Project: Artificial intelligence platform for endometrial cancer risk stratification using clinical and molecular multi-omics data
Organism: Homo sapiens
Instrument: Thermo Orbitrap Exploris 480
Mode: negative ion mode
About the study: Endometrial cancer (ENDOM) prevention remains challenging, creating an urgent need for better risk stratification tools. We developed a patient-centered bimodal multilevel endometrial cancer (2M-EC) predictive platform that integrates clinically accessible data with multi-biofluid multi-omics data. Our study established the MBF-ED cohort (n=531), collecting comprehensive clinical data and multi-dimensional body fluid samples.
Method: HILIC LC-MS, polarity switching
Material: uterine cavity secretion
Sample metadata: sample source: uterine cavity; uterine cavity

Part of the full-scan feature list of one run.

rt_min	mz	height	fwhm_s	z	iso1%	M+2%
6.34	103.040	1.1e6	8	1	7	-
6.34	103.004	9.9e5	6	-	-	-
6.34	73.029	6.7e5	5	-	-	-
6.34	114.056	6.7e5	21	-	-	-
6.34	102.020	5.9e5	14	-	-	-
6.34	302.183	5.1e5	9	-	-	-
6.34	316.532	4.0e5	4	-	-	-
6.35	245.114	4.1e5	10	-	-	-
6.36	126.905	3.3e6	3	-	-	-
6.36	201.124	1.0e6	7	1	9	-
6.36	172.002	5.6e5	7	-	-	-
6.36	145.051	3.1e5	6	-	-	-
6.37	141.017	2.4e6	3	-	-	-
6.37	383.119	3.9e5	17	-	-	-
6.38	103.004	1.3e6	3	-	-	-
6.38	164.039	1.1e6	6	-	-	-
6.38	280.104	4.2e5	6	-	-	-
6.40	75.009	1.2e6	8	-	-	-
6.40	501.217	6.4e5	4	2	49	-
6.40	224.079	3.9e5	5	-	-	-
6.40	118.022	3.9e5	2	-	-	-
6.40	277.993	3.1e5	5	-	-	-
6.40	212.093	3.1e5	9	-	-	-
6.40	311.075	2.9e5	5	-	-	-
6.41	240.037	1.0e6	5	1	6	-
6.42	122.025	2.3e6	3	-	-	-
6.42	165.005	9.8e5	5	-	-	-
6.42	131.035	6.4e5	6	-	-	-
6.42	221.067	4.6e5	14	-	-	-
6.42	341.109	4.3e5	9	1	15	-
6.43	166.015	2.5e6	11	1	8	-
6.43	159.077	7.9e5	6	-	-	-
6.43	231.099	4.1e5	5	-	-	-
6.43	154.975	3.7e5	5	-	-	-
6.43	610.321	3.4e5	5	2	58	-
6.44	188.056	8.6e5	5	1	11	-
6.44	193.035	8.2e5	13	-	-	-
6.44	252.952	7.7e5	4	-	-	-
6.45	126.905	2.4e6	4	-	-	-
6.45	99.009	2.2e6	6	1	4	-
